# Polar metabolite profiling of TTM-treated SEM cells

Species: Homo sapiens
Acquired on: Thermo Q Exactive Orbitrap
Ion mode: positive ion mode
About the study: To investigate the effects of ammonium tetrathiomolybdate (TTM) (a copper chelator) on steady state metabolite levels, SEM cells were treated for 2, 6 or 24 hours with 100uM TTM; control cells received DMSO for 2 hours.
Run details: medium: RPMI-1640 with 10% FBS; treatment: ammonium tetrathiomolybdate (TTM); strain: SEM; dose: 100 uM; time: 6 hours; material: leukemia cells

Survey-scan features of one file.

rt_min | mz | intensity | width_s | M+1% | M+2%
19.06 | 664.796 | 9.4e4 | 32 | - | -
19.06 | 307.862 | 9.0e4 | 18 | - | -
19.08 | 350.849 | 5.8e5 | 21 | - | -
19.08 | 160.181 | 2.8e5 | 120 | - | -
19.08 | 496.832 | 2.1e5 | 22 | - | -
19.08 | 534.763 | 2.0e5 | 40 | - | -
19.08 | 702.753 | 1.6e5 | 31 | - | -
19.08 | 578.753 | 1.4e5 | 37 | - | -
19.08 | 346.851 | 1.3e5 | 21 | - | -
19.08 | 724.735 | 1.1e5 | 33 | - | -
19.10 | 202.893 | 3.7e5 | 18 | - | -
19.10 | 144.933 | 2.5e5 | 18 | - | -
19.10 | 518.814 | 1.7e5 | 25 | - | -
19.10 | 512.806 | 1.6e5 | 21 | - | -
19.10 | 412.849 | 1.4e5 | 18 | - | -
19.10 | 680.770 | 1.2e5 | 23 | - | -
19.10 | 75.056 | 1.1e5 | 77 | - | -
19.12 | 216.868 | 6.8e5 | 16 | - | -
19.12 | 366.823 | 3.9e5 | 19 | - | -
19.12 | 472.788 | 2.6e5 | 30 | - | -
19.12 | 240.887 | 2.2e5 | 18 | - | -
19.12 | 284.877 | 1.7e5 | 18 | - | -
19.12 | 618.770 | 1.3e5 | 34 | - | -
19.12 | 556.770 | 1.3e5 | 34 | - | -
19.12 | 102.055 | 1.2e5 | 83 | - | -
19.12 | 340.805 | 1.2e5 | 20 | - | -
19.12 | 574.807 | 1.1e5 | 30 | - | -
19.14 | 80.954 | 3.0e5 | 22 | - | -
19.14 | 390.803 | 2.1e5 | 24 | - | -
19.14 | 488.762 | 1.6e5 | 24 | - | -
19.14 | 300.812 | 1.5e5 | 15 | - | -
19.14 | 640.752 | 1.2e5 | 38 | - | -
19.14 | 428.822 | 1.1e5 | 19 | - | -
19.14 | 157.170 | 1.0e5 | 62 | - | -
19.14 | 210.090 | 1.0e5 | 35 | - | -
19.14 | 198.924 | 1.0e5 | 19 | - | -
19.16 | 388.805 | 9.9e5 | 24 | - | -
19.16 | 428.798 | 7.1e5 | 32 | - | -
19.16 | 96.928 | 3.7e5 | 19 | - | -
19.16 | 382.797 | 1.8e5 | 19 | - | -
19.16 | 218.867 | 1.6e5 | 14 | - | -
19.16 | 147.169 | 1.3e5 | 81 | - | -
19.16 | 512.742 | 1.3e5 | 27 | - | -
19.16 | 144.936 | 1.2e5 | 22 | - | -
19.16 | 244.884 | 1.1e5 | 19 | - | -
19.16 | 164.898 | 1.1e5 | 20 | - | -
19.16 | 594.727 | 1.1e5 | 33 | - | -
19.16 | 496.768 | 1.1e5 | 37 | - | -
19.18 | 298.814 | 5.2e5 | 15 | - | -
19.18 | 338.807 | 4.4e5 | 15 | - | -
19.18 | 404.779 | 3.6e5 | 24 | - | -
19.18 | 450.806 | 2.4e5 | 30 | - | -
19.18 | 406.777 | 1.2e5 | 16 | - | -
19.18 | 596.789 | 1.1e5 | 38 | - | -
19.18 | 344.841 | 1.1e5 | 20 | - | -
19.20 | 494.770 | 5.3e5 | 38 | - | -
19.20 | 444.772 | 3.8e5 | 24 | - | -
19.20 | 510.744 | 3.2e5 | 32 | - | -
19.20 | 534.788 | 1.7e5 | 32 | - | -
19.20 | 430.796 | 1.7e5 | 36 | - | -
19.20 | 550.736 | 1.6e5 | 30 | - | -
19.20 | 466.780 | 1.5e5 | 20 | - | -
19.20 | 616.708 | 1.5e5 | 38 | - | -
19.20 | 526.718 | 1.4e5 | 21 | - | -
19.20 | 696.743 | 1.3e5 | 15 | - | -
19.20 | 678.708 | 1.3e5 | 34 | - | -
19.20 | 656.727 | 1.2e5 | 33 | - | -
19.20 | 460.746 | 1.0e5 | 22 | - | -
19.20 | 762.691 | 1.0e5 | 30 | - | -
19.20 | 528.781 | 9.4e4 | 19 | - | -
19.20 | 260.858 | 9.3e4 | 18 | - | -
19.20 | 504.736 | 9.3e4 | 16 | - | -
19.20 | 734.701 | 9.2e4 | 25 | - | -
19.24 | 446.770 | 1.1e5 | 28 | - | -
19.26 | 194.118 | 5.2e5 | 77 | - | -
19.26 | 138.092 | 2.3e5 | 76 | - | -
19.26 | 145.170 | 2.3e5 | 76 | - | -
19.26 | 171.138 | 1.8e5 | 74 | - | -
19.26 | 119.090 | 1.4e5 | 79 | - | -
19.26 | 156.139 | 1.4e5 | 84 | - | -
19.26 | 171.186 | 1.4e5 | 68 | - | -
19.26 | 150.128 | 1.3e5 | 75 | - | -
19.30 | 572.744 | 9.7e4 | 26 | - | -
19.32 | 184.061 | 1.6e5 | 85 | - | -
19.33 | 276.196 | 1.3e5 | 73 | - | -
19.33 | 429.241 | 1.2e5 | 63 | - | -
19.33 | 193.144 | 9.2e4 | 70 | - | -
19.35 | 191.165 | 1.8e5 | 86 | - | -
19.35 | 718.727 | 1.1e5 | 34 | - | -
19.45 | 190.050 | 9.2e4 | 75 | - | -
19.49 | 241.155 | 1.2e5 | 63 | - | -
19.51 | 152.048 | 8.6e5 | 73 | - | -
19.51 | 143.155 | 4.2e5 | 74 | - | -
19.51 | 168.139 | 2.5e5 | 79 | - | -
19.51 | 193.134 | 1.6e5 | 74 | - | -
19.51 | 170.118 | 1.4e5 | 71 | - | -
19.51 | 123.056 | 1.3e5 | 84 | - | -
19.51 | 199.181 | 9.1e4 | 70 | - | -
19.53 | 226.181 | 1.2e5 | 78 | - | -
19.53 | 214.228 | 1.2e5 | 76 | - | -
19.55 | 421.175 | 1.2e5 | 64 | - | -
19.57 | 155.107 | 1.4e5 | 77 | - | -
19.72 | 244.191 | 9.9e4 | 74 | - | -
19.74 | 239.149 | 1.8e5 | 73 | - | -
19.78 | 151.097 | 1.6e5 | 89 | - | -
19.78 | 190.108 | 1.1e5 | 46 | - | -
19.82 | 180.045 | 1.1e5 | 47 | - | -
19.88 | 237.170 | 1.2e5 | 63 | - | -
19.88 | 118.123 | 1.2e5 | 75 | - | -
19.94 | 161.051 | 1.7e5 | 42 | - | -
19.96 | 123.041 | 3.9e5 | 48 | - | -
19.96 | 143.040 | 2.7e5 | 42 | - | -
19.96 | 139.018 | 1.6e5 | 43 | - | -
19.96 | 309.228 | 1.2e5 | 62 | - | -
19.96 | 210.101 | 9.6e4 | 47 | - | -
19.98 | 239.140 | 5.0e5 | 62 | - | -
19.98 | 164.067 | 3.2e5 | 46 | - | -
19.98 | 194.085 | 1.8e5 | 48 | - | -
19.98 | 202.918 | 1.0e5 | 19 | - | -
19.98 | 284.198 | 9.7e4 | 33 | - | -
19.98 | 374.904 | 9.1e4 | 8 | - | -
